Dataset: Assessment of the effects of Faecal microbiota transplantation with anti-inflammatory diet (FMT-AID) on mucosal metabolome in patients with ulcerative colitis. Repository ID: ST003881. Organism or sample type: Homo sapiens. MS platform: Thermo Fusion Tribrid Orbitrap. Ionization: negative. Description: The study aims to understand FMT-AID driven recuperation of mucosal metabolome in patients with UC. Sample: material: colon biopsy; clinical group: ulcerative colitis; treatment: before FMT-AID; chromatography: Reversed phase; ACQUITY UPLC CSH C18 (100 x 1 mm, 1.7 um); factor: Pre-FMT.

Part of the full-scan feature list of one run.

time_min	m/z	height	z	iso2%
2.09	268.0441	2.7e4	-	-
2.09	271.0574	2.0e4	-	-
2.09	296.9995	1.5e4	-	-
2.09	393.0618	1.4e4	-	-
2.09	82.9540	1.2e4	-	-
2.09	327.9979	1.2e4	-	-
2.09	267.0253	1.1e4	-	-
2.09	331.9978	9.5e3	-	-
2.09	95.0249	7.4e3	-	-
2.09	193.0506	6.7e3	-	-
2.12	242.0072	9.3e4	-	-
2.12	166.9985	6.1e4	-	-
2.12	360.0991	2.3e4	-	-
2.12	145.0142	2.0e4	-	-
2.12	128.0522	1.7e4	-	-
2.12	98.9489	1.2e4	-	-
2.12	189.0212	1.1e4	-	-
2.12	363.1074	1.1e4	-	-
2.12	474.0919	9.2e3	-	-
2.12	317.0208	8.1e3	-	-
2.12	213.0017	8.0e3	-	-
2.12	199.0976	7.5e3	-	-
2.12	376.0863	6.1e3	-	-
2.15	237.9946	2.8e4	-	-
2.15	221.0780	1.7e4	-	-
2.15	201.9970	1.4e4	-	-
2.15	238.9129	1.1e4	-	-
2.15	297.0383	1.1e4	-	-
2.15	326.9812	9.3e3	-	-
2.15	157.0869	7.9e3	-	-
2.15	214.9963	7.4e3	-	-
2.18	185.0067	5.3e4	-	-
2.18	99.0086	4.8e4	-	-
2.18	200.9718	2.5e4	-	-
2.18	151.0210	2.5e4	-	-
2.18	212.9807	2.3e4	-	-
2.18	250.9787	2.1e4	-	-
2.18	234.9626	1.3e4	-	-
2.18	173.0091	1.2e4	-	-
2.18	175.0724	9.3e3	-	-
2.18	115.0165	7.7e3	-	-
2.21	361.0891	1.0e5	1	-
2.21	73.0293	9.6e4	-	-
2.21	161.0091	2.6e4	-	-
2.21	151.0456	2.5e4	-	-
2.21	151.0048	2.2e4	-	-
2.21	264.1372	2.2e4	-	-
2.21	206.9887	2.0e4	-	-
2.21	255.0124	1.7e4	-	-
2.21	261.9419	1.7e4	-	-
2.21	236.9782	1.2e4	-	-
2.21	216.9445	1.2e4	-	-
2.21	268.9597	1.2e4	-	-
2.21	114.9898	1.1e4	-	-
2.21	150.0182	9.7e3	-	-
2.21	246.9774	9.1e3	-	-
2.21	257.0281	7.9e3	-	-
2.21	343.9950	7.0e3	-	-
2.24	247.0937	9.9e4	1	-
2.24	269.0529	3.4e4	-	-
2.24	231.0148	2.4e4	-	-
2.24	291.0349	2.3e4	-	-
2.24	252.9968	1.3e4	-	-
2.24	277.9368	1.1e4	-	-
2.24	214.9290	1.1e4	-	-
2.24	233.9469	1.0e4	-	-
2.24	187.0029	9.3e3	-	-
2.27	188.0564	1.1e5	1	-
2.27	71.0136	1.0e5	-	-
2.27	152.0231	9.4e4	-	-
2.27	302.0508	5.5e4	-	-
2.27	151.0295	3.7e4	-	-
2.27	108.0202	3.3e4	-	-
2.27	270.9852	2.3e4	-	-
2.27	270.9756	2.2e4	-	-
2.27	305.9317	1.5e4	-	-
2.27	312.9491	1.5e4	-	-
2.27	233.0083	1.1e4	-	-
2.27	261.8511	8.2e3	-	-
2.27	194.0458	7.1e3	-	-
2.30	303.0597	7.2e4	-	-
2.30	249.0032	6.8e4	-	-
2.30	250.9515	6.8e4	-	-
2.30	205.0718	6.5e4	1	-
2.30	280.9843	5.9e4	-	-
2.30	325.0413	5.1e4	-	-
2.30	244.9617	4.6e4	-	-
2.30	289.0193	4.5e4	-	-
2.30	151.0299	4.3e4	-	-
2.30	151.0061	3.9e4	-	-
2.30	236.0039	3.8e4	-	-
2.30	267.0373	3.4e4	-	-
2.30	287.0012	3.0e4	-	-
2.30	204.0336	1.7e4	-	-
2.30	290.9443	1.5e4	-	-
2.30	348.9717	1.4e4	-	-
2.30	313.9592	1.2e4	-	-
2.30	172.9623	1.2e4	-	-
2.30	151.0319	1.0e4	-	-
2.30	296.9568	9.6e3	-	-
